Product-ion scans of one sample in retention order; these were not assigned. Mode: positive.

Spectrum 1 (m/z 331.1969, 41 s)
top (> 50 %) | 196.1455; 197.1293
high (15–50 %) | 110.0599; 121.0733; 129.0649; 141.0647; 152.1091; 198.1317; 214.1506; 224.1421; 281.1481; 313.1851
mid (4–15 %) | 101.0755; 101.8517; 111.0894; 113.0780; 114.0927; 120.0845; 140.0647; 142.0478; 152.0772; 154.0984; 169.0939; 183.0672; 186.0538; 186.1232; 198.9955; 200.1018; 222.0853; 223.0405; 239.1048; 244.0945; 267.0693; 292.0947; 301.1342; 313.0832

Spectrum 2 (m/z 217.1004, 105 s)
top (> 50 %) | 144.0811
high (15–50 %) | 143.0723
mid (4–15 %) | 75.0770; 91.0530; 105.0725; 116.9728; 117.0686; 118.0683; 120.9138; 122.9044; 128.0475; 128.9600; 129.0526; 129.1023; 130.0635; 130.0891; 131.9748; 135.1151; 136.9187; 136.9885; 141.1019; 142.9024; 143.1017; 145.0630; 145.0860; 155.0001; 155.0579; 166.9830; 176.9326; 176.9629; 177.0767; 180.9114; 185.9374; 194.9411; 212.9436; 217.0970

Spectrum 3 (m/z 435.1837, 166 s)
top (> 50 %) | 435.1828
high (15–50 %) | 121.0660; 136.0773; 207.1157; 215.1417; 223.0650; 224.0983; 235.1225; 287.1096; 361.1429; 362.1485; 372.1622; 378.0098
mid (4–15 %) | 97.9715; 109.9004; 120.0910; 135.0964; 158.0952; 159.0549; 169.0984; 173.0133; 189.8223; 198.0907; 227.1148; 227.1627; 233.0575; 243.0736; 255.1113; 270.0803; 296.1511; 308.2202; 313.1932; 332.1076; 354.9152; 358.1129; 365.1617

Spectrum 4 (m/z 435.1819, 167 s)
top (> 50 %) | 435.1833
high (15–50 %) | 120.0779; 136.0774; 268.1367; 361.1471
mid (4–15 %) | 109.1037; 121.0797; 122.0653; 141.0614; 149.0640; 157.0730; 161.0994; 164.0673; 166.0464; 170.0610; 173.0786; 215.1095; 219.1547; 231.0880; 239.1259; 240.0982; 254.1679; 257.1204; 271.0414; 287.1070; 298.0319; 322.6654; 329.1740; 353.1833; 356.1068; 361.2015; 362.1553; 366.2534; 378.6785; 407.7991; 433.1536

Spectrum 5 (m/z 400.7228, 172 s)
top (> 50 %) | 120.0807
high (15–50 %) | 103.0571; 136.0760; 181.0960; 212.1374; 219.1498; 220.1510; 312.1665; 329.1914
mid (4–15 %) | 101.0723; 113.0725; 115.0850; 121.0841; 126.0571; 140.0801; 173.0924; 173.1274; 175.1182; 180.1131; 183.1181; 195.1139; 198.0924; 198.1193; 199.1452; 208.1087; 209.1426; 213.1224; 215.1126; 229.0841; 230.1192; 233.1455; 237.1328; 254.1597; 270.1415; 330.1881; 351.2179

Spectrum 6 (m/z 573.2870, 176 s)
top (> 50 %) | 187.1060; 217.0804; 274.1016
high (15–50 %) | 74.0470; 102.0542; 125.0664; 135.9153; 156.0780; 166.0514; 188.1152; 189.0867; 216.0975; 223.0677; 229.0929; 257.0916; 273.1205; 275.1112; 284.2010; 286.9599; 312.1302; 313.1353; 319.0903; 344.1517; 359.1945; 363.1063; 365.0786; 373.0557; 423.7226; 435.8749; 446.7441; 455.1991; 486.7062; 493.2931; 503.2230; 509.2024; 562.4543

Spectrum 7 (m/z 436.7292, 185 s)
top (> 50 %) | 155.0806; 173.1300; 212.1037; 435.1845
high (15–50 %) | 110.0746; 120.0664; 127.0916; 128.1061; 128.1374; 129.1042; 136.0757; 152.0324; 159.0782; 166.0603; 169.0615; 172.1093; 174.1329; 177.0907; 186.0907; 194.0939; 195.1524; 206.0931; 215.1393; 226.0812; 226.1584; 227.1769; 241.0771; 243.1032; 265.1656; 269.1238; 270.1126; 281.1292; 305.1607; 377.1696; 381.1493; 417.1746

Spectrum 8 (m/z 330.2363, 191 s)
top (> 50 %) | 171.1497; 173.1278
high (15–50 %) | 129.0982; 136.0753; 147.1143; 172.1521; 174.1308; 194.1239; 195.0872; 199.1505; 208.0290; 212.0923; 215.0786; 231.1706; 282.1117
mid (4–15 %) | 81.8791; 116.0370; 142.1044; 164.0697; 167.0508; 178.0889; 178.1358; 182.9754; 185.1659; 197.0301; 205.1093; 206.9839; 213.1042; 224.0991; 225.1358; 232.1723; 239.0674; 254.1168; 255.0876; 283.9073; 328.1297

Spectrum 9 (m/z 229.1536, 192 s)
top (> 50 %) | 181.0753
high (15–50 %) | 154.0655; 182.0785; 199.0861
mid (4–15 %) | 113.9616; 128.0494; 145.0624; 153.0559; 155.0661; 179.0581; 200.0895; 209.0733
low (≤ 4 %) | 127.0579; 134.0603; 180.0682

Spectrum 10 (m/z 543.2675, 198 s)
top (> 50 %) | 279.1331
high (15–50 %) | 110.0713; 280.1353
mid (4–15 %) | 164.1168; 165.0533; 173.0916; 173.1291; 195.0871; 196.0910; 201.1235; 215.1393; 224.1348; 227.1745; 266.1363; 306.1111; 322.1470; 324.1312; 336.2008; 337.2059; 340.1929; 350.1474; 358.1163; 363.1236; 373.1278; 393.2322; 397.1734; 439.1595; 476.2102; 477.2093; 492.1858; 493.1959; 510.1850; 522.2601; 539.3066; 540.2212; 541.2235

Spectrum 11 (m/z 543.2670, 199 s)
top (> 50 %) | 279.1338
high (15–50 %) | 110.0722; 195.0868; 280.1369; 336.2026; 439.1557
mid (4–15 %) | 111.0722; 136.0743; 171.1490; 182.0801; 183.1126; 187.0717; 219.1192; 220.1093; 237.1358; 245.0733; 279.1869; 281.1321; 295.1589; 306.1182; 318.1893; 322.1522; 324.1286; 337.2056; 363.1260; 393.2279; 421.1483; 440.1578; 472.2084; 482.1949; 483.2026; 510.1924; 520.2000; 522.2721; 538.2208; 540.2172

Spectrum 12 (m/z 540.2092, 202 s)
top (> 50 %) | 279.1322
high (15–50 %) | 110.0719; 280.1358; 336.2003; 439.1550; 510.1950
mid (4–15 %) | 136.0748; 171.1448; 182.0794; 187.0732; 195.0873; 237.1354; 294.1567; 296.1331; 302.0975; 306.1196; 318.1963; 322.1590; 324.1309; 325.1333; 337.1998; 341.1580; 393.2259; 440.1596; 476.2078; 482.2016; 511.1908; 522.2622; 538.2197
low (≤ 4 %) | 167.0961; 220.1080; 223.0818; 244.1273; 302.0602; 373.1287; 540.2040

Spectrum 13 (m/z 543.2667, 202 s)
top (> 50 %) | 279.1334
high (15–50 %) | 110.0718; 280.1373; 336.2016; 439.1556
mid (4–15 %) | 167.0914; 195.0882; 237.1343; 265.1268; 294.1513; 302.0976; 306.1199; 318.1912; 322.1494; 324.1287; 393.2212; 440.1632; 482.1982; 510.1936; 522.2682; 538.2223
low (≤ 4 %) | 122.0723; 138.0680; 171.1468; 182.0799; 187.0715; 220.1073; 233.1290; 281.1368; 307.1234; 337.2020; 421.1461; 511.2007

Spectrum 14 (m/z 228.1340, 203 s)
top (> 50 %) | 181.0753
high (15–50 %) | 154.0648; 182.0787; 199.0859
mid (4–15 %) | 128.0607; 153.0550; 200.0906
low (≤ 4 %) | 97.9917; 107.0435; 155.0661; 177.9688; 180.0660

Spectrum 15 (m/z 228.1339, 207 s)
top (> 50 %) | 181.0759; 199.0863
high (15–50 %) | 154.0648; 182.0788; 200.0908
mid (4–15 %) | 123.8779; 127.0543; 133.9690; 146.0599; 153.0583; 155.0660; 179.0605
low (≤ 4 %) | 107.9297; 110.0701; 134.9740; 135.9499; 137.0581; 137.9414; 147.0759; 148.0393; 157.0158; 164.0852; 171.0320; 171.9665; 172.0316; 173.0891; 180.0640; 180.1046; 187.1095; 195.0669; 196.8394; 204.8932

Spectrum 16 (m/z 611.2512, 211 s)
top (> 50 %) | 611.2516
high (15–50 %) | 129.1044; 251.1003
mid (4–15 %) | 53.9444; 121.0907; 136.0749; 155.1064; 168.0092; 186.1188; 188.0492; 197.1310; 198.1328; 201.1167; 206.0444; 211.1482; 213.0752; 226.0228; 266.1631; 277.1197; 289.0045; 312.1764; 354.1444; 366.4440; 378.8607; 390.7570; 391.1540; 396.1508; 396.6574; 417.1698; 418.1769; 481.1189; 482.1353; 508.4589; 512.7034; 589.1741; 609.2969

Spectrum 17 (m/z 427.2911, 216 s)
top (> 50 %) | 215.1386
high (15–50 %) | 120.0802; 183.1513; 185.1646; 211.1445; 219.1492
mid (4–15 %) | 119.0781; 129.1007; 136.0741; 144.0805; 147.0519; 156.0083; 161.0602; 174.9326; 181.0495; 186.1659; 187.0732; 187.1254; 188.0683; 209.0887; 212.1016; 215.1740; 216.1433; 220.1063; 227.0659; 229.1527; 236.1180; 265.1264; 269.0818; 276.1355; 327.1553; 329.1429; 382.2771; 402.2193; 425.1371; 425.2054

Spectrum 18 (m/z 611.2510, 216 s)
top (> 50 %) | 611.2541
high (15–50 %) | 417.1685
mid (4–15 %) | 111.0747; 156.0086; 177.1056; 202.0834; 215.1422; 263.1221; 286.0386; 290.1479; 300.1706; 306.9949; 309.0119; 324.1923; 327.1409; 327.2259; 328.1429; 336.1548; 361.1425; 374.9632; 380.1697; 389.1459; 407.1457; 418.1716; 422.7665; 435.1808; 453.3147; 455.1746; 486.8169; 498.2183; 499.2277; 551.2355; 551.7679; 557.9484; 564.2389; 593.2467

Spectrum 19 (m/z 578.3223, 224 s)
top (> 50 %) | 279.1332
high (15–50 %) | 120.0799; 136.0749; 156.0064; 182.0806; 183.1126; 215.1382; 217.1030; 280.1326; 292.1186; 319.1195; 362.1155; 378.1199; 483.1619
mid (4–15 %) | 111.0999; 163.0736; 169.1030; 185.1213; 190.1294; 197.1260; 203.1474; 224.1353; 228.1371; 257.1591; 275.0128; 286.1530; 302.1404; 302.1826; 315.0984; 340.1533; 346.1552; 357.1623; 391.0757; 483.5464; 532.6667; 537.2834

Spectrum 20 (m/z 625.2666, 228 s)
top (> 50 %) | 622.0271; 623.0295; 625.2648
high (15–50 %) | 136.0764; 258.0647; 285.0211; 477.9901; 540.0163; 559.0187
mid (4–15 %) | 118.8850; 127.0930; 147.0444; 196.0959; 197.0735; 201.1248; 215.1378; 230.1111; 239.1229; 247.1062; 297.1506; 320.0072; 321.1354; 331.1234; 341.1011; 345.1504; 349.1232; 352.6717; 393.9712; 421.0960; 441.1824; 473.1423; 475.9909; 521.9257; 596.2825; 605.2911; 620.4422

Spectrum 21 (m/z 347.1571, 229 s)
top (> 50 %) | 120.0802; 157.1328; 204.0614; 347.1563
high (15–50 %) | 91.1285; 115.0904; 126.9607; 132.0546; 133.0675; 136.0766; 138.0388; 155.1234; 166.0873; 168.0630; 173.0574; 178.0163; 189.1379; 191.1245; 191.9779; 193.1068; 199.0708; 199.1023; 222.0741; 225.1207; 229.1048; 241.0738; 245.0793; 248.1340; 270.0994; 278.0927; 287.0540; 294.1324; 314.1455; 317.1452; 328.0899; 331.0453

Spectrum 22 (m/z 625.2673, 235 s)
top (> 50 %) | 622.0322; 625.2669
high (15–50 %) | 477.9793; 540.0025; 551.2315; 623.0338
mid (4–15 %) | 120.0785; 121.9714; 136.0760; 145.1008; 183.0776; 185.1004; 197.0766; 199.1053; 201.1290; 215.1380; 279.1245; 310.1596; 323.1688; 331.1069; 351.9528; 369.1308; 373.2054; 387.1380; 389.1274; 396.9591; 403.1581; 417.1756; 455.9727; 458.9813; 477.1926; 493.2931; 552.2316; 553.2432; 574.3301; 623.3065

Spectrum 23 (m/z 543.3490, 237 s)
top (> 50 %) | 215.1394; 229.1538
high (15–50 %) | 110.0742; 120.0834; 136.0742; 143.1208; 157.1349; 159.0916; 166.0952; 167.0885; 170.0930; 183.1450; 186.1292; 187.1069; 199.1837; 200.1365; 203.1056; 214.1192; 217.0427; 219.1265; 220.0846; 228.1334; 229.1159; 242.1421; 250.1248; 260.1614; 267.1356; 284.2000; 289.0913; 298.1076; 298.1788; 303.1325; 359.2226; 383.1596; 387.2520; 501.2325

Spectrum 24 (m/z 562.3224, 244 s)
top (> 50 %) | 215.1373; 233.1618
high (15–50 %) | 120.0828; 139.0831; 141.0627; 157.0966; 185.0898; 187.1065; 187.1442; 203.1039; 213.0912; 216.1413; 228.1327; 229.1570; 239.1723; 245.1091; 261.1552; 302.1683; 321.1313
mid (4–15 %) | 136.0762; 159.1126; 169.1344; 173.1258; 175.0850; 199.2086; 201.0871; 213.1580; 217.1193; 240.1354; 257.0760; 289.1093; 300.1980; 327.9789; 358.1387; 390.0854; 560.2276

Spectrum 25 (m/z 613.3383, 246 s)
top (> 50 %) | 613.3411
high (15–50 %) | 120.0799; 136.0746; 155.0734; 157.1304; 185.0957; 185.1277; 187.1069; 187.1441; 189.1183; 229.1145; 229.1532; 278.0999; 286.1337; 320.1142; 329.1499; 385.2232; 611.3356
mid (4–15 %) | 119.0846; 144.0789; 149.1078; 161.0958; 187.0715; 200.1006; 201.1260; 212.1550; 230.1157; 236.8080; 298.1831; 313.1868; 318.1682; 321.1217; 363.7586; 399.2267; 455.2803; 482.1875

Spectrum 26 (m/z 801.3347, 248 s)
top (> 50 %) | 801.3381
high (15–50 %) | 155.0666; 215.1379; 390.1635; 433.9351; 458.1473; 798.3196
mid (4–15 %) | 56.0566; 185.1299; 219.1013; 222.1277; 229.0810; 273.1168; 299.1304; 305.1914; 336.1210; 347.1427; 350.1215; 396.1583; 398.7936; 415.2103; 439.0348; 455.6956; 467.0053; 503.0984; 508.8035; 543.7282; 566.0712; 570.1887; 605.0172; 610.7020; 621.4473; 655.1165; 672.0598; 711.7936; 764.1640

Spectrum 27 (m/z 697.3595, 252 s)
top (> 50 %) | 697.3563
high (15–50 %) | 592.2993
mid (4–15 %) | 111.0431; 129.1014; 180.1030; 189.0589; 216.1073; 227.0667; 227.1206; 228.1012; 228.9456; 233.1757; 254.1520; 264.1287; 286.9432; 319.0621; 333.1394; 341.1359; 359.2081; 369.2227; 376.2262; 377.1251; 386.7072; 421.1678; 437.2540; 439.1722; 457.2570; 462.2238; 466.3913; 499.5957; 505.6161; 517.5798; 553.6176; 566.2229; 580.7028; 695.3491

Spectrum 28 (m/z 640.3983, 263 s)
top (> 50 %) | 244.1279; 284.1973
high (15–50 %) | 147.0750; 155.0714; 171.1106; 187.1077; 210.0871; 228.1272; 229.1543; 301.1182; 379.1105
mid (4–15 %) | 137.0757; 189.1383; 194.1048; 199.1736; 203.0480; 226.1304; 227.1111; 242.0954; 245.1327; 254.1618; 302.1504; 316.1373; 344.1312; 354.2491; 369.1849; 397.1657; 399.1712; 412.1765; 449.2439; 476.2505; 509.1448; 565.2437; 619.1215; 638.2847; 638.3932

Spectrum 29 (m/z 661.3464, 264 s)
top (> 50 %) | 201.1238
high (15–50 %) | 129.1017; 136.0775; 147.0754; 151.0372; 152.0690; 155.1106; 173.1251; 197.0208; 199.1076; 214.1139; 217.1319; 229.1238; 229.1500; 232.0915; 237.1202; 247.1218; 269.1187; 284.1590; 288.1215; 298.1726; 300.1649; 329.1371; 347.2135; 377.1641; 384.2227; 397.1247; 402.1673; 436.1039; 470.2185; 487.2335; 510.2175; 536.1770; 617.3029; 642.1676; 659.2731

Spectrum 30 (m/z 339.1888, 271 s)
top (> 50 %) | 164.0704
high (15–50 %) | 136.0758; 182.0813
mid (4–15 %) | 126.0922; 137.0793; 138.0900; 165.0722; 289.1521
low (≤ 4 %) | 122.0631; 124.0765; 152.0708; 166.0805; 183.0834

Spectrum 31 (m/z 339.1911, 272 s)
top (> 50 %) | 136.0756; 164.0703
high (15–50 %) | 165.0730; 182.0802
mid (4–15 %) | 137.0783
low (≤ 4 %) | 138.0893; 150.0563; 152.0701; 196.0956; 289.1537

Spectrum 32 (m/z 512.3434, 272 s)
top (> 50 %) | 229.1532
high (15–50 %) | 102.0542; 129.1024; 136.0776; 137.0578; 143.1183; 157.1331; 171.1125; 183.1512; 185.1273; 188.0746; 198.1260; 205.0992; 206.1153; 215.1391; 229.0988; 284.1921; 327.0862; 342.2343; 344.1527; 368.1194; 510.2220
mid (4–15 %) | 120.0800; 137.0764; 164.0722; 182.0871; 187.1068; 206.0697; 229.1921; 230.1588; 231.0909; 283.1233; 304.1329; 312.9875; 509.2011; 510.2516

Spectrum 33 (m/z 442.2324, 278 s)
top (> 50 %) | 150.0554; 301.1538; 317.1480
high (15–50 %) | 120.0810; 136.0785; 154.0851; 168.1010; 173.1272; 229.1326; 299.1394; 318.1490
mid (4–15 %) | 132.1020; 151.0609; 152.0730; 164.0679; 166.0853; 180.1038; 195.1138; 197.1267; 227.1129; 239.1239; 240.1302; 283.1439; 284.1455; 287.1434; 293.1855; 300.1417; 302.1592; 319.1614; 341.2390; 362.1681; 378.1940; 401.1415; 426.1751; 426.2362; 442.2315

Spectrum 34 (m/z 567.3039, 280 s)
top (> 50 %) | 120.0809; 136.0763; 159.0934; 195.1252; 201.1240; 207.1094; 279.1321; 393.1956; 564.2830; 564.7908
high (15–50 %) | 112.0866; 130.0632; 164.0708; 180.1033; 183.1531; 187.1109; 203.1142; 223.1124; 235.1011; 236.1110; 239.0277; 241.8664; 275.1343; 280.1321; 310.1460; 319.1332; 333.2992; 379.6940; 397.0887; 417.1448; 419.1446; 465.2289; 476.7684; 493.1700; 530.7500; 541.2886

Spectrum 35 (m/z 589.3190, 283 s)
top (> 50 %) | 589.3109
high (15–50 %) | 229.1545; 586.3074; 586.8015
mid (4–15 %) | 129.1017; 133.0892; 159.1111; 160.0946; 164.0718; 180.0701; 182.0810; 185.1667; 188.0738; 203.0614; 217.1122; 229.0844; 251.1730; 253.1110; 263.1409; 266.1564; 292.0914; 308.1927; 312.1117; 315.1831; 318.0947; 328.1773; 329.1791; 336.1289; 347.6805; 354.1120; 359.0958; 403.1888; 496.1106; 525.3016; 587.2405; 587.3011

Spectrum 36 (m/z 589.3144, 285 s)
top (> 50 %) | 589.3099
high (15–50 %) | 111.0457; 136.0790; 155.0652; 166.0856; 201.1256; 243.1327; 586.3016; 586.8121; 587.3033; 587.8037
mid (4–15 %) | 110.0751; 175.0983; 201.0892; 210.1122; 213.0931; 215.1374; 217.0647; 233.1631; 261.1249; 275.0278; 285.1351; 299.1058; 301.1057; 314.2415; 338.0960; 349.1797; 362.1664; 363.6642; 364.1989; 394.6925; 411.1262; 413.9766; 448.1898; 459.2891; 467.2253

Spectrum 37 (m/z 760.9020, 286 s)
top (> 50 %) | 201.1230; 219.1341
high (15–50 %) | 173.0890; 173.1278; 202.1263; 229.1182; 257.1234; 272.1598; 333.1574; 344.1431; 445.1879; 498.2124; 616.8158
mid (4–15 %) | 129.0673; 129.1031; 141.1004; 183.1154; 186.0835; 199.0737; 200.1030; 200.1429; 230.1200; 244.1280; 290.1726; 301.1500; 359.1689; 401.2130; 429.1996; 466.7480; 490.2689; 516.2333; 580.7953; 588.2679; 589.2656; 716.4146; 717.4066

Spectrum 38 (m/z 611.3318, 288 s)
top (> 50 %) | 611.3297
high (15–50 %) | 343.1649; 344.1714; 345.1786; 346.1832; 393.2098; 470.2675; 486.2599; 487.2634; 608.3091; 608.8115; 609.3225
mid (4–15 %) | 120.0789; 133.0838; 155.0709; 159.0889; 167.0907; 173.1298; 177.1079; 180.1014; 185.1204; 187.1111; 243.1202; 243.1760; 257.1238; 261.1348; 384.2148; 466.2380; 468.2503; 469.2486; 471.2622; 485.2618; 502.1942; 565.3104; 579.1763; 609.8076

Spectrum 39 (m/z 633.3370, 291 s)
top (> 50 %) | 633.3376
high (15–50 %) | 343.1639; 630.8351
mid (4–15 %) | 129.1052; 136.0781; 173.0734; 175.0995; 178.0537; 178.1166; 182.0836; 185.1302; 187.1406; 215.1380; 229.1515; 243.1216; 243.1573; 267.1079; 301.1134; 305.1584; 337.1884; 347.1688; 385.1581; 387.1972; 393.1850; 393.2126; 396.1822; 401.1632; 406.1974; 437.2289; 455.0215; 482.2598; 613.2910; 630.3291; 631.2823; 631.3326; 631.3880

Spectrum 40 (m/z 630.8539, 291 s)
top (> 50 %) | 120.0779; 133.0871; 136.0784; 155.0701; 177.1121; 229.1530; 230.1602; 244.1324; 261.1305; 331.1677; 393.2093; 484.2433
high (15–50 %) | 133.0603; 137.0503; 151.0984; 159.0945; 167.0713; 202.1058; 215.1352; 239.1458; 259.1421; 282.1829; 283.0742; 305.2228; 317.1016; 341.1345; 343.1676; 349.1896; 359.6794; 390.1127; 431.0830; 437.2332; 472.2782; 474.1462; 590.2792; 609.3130

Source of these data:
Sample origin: Homo sapiens
Instrument: maXis
Study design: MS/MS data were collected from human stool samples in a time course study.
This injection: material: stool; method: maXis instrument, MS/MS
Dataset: Human Stool Study from Human Stool
Accession: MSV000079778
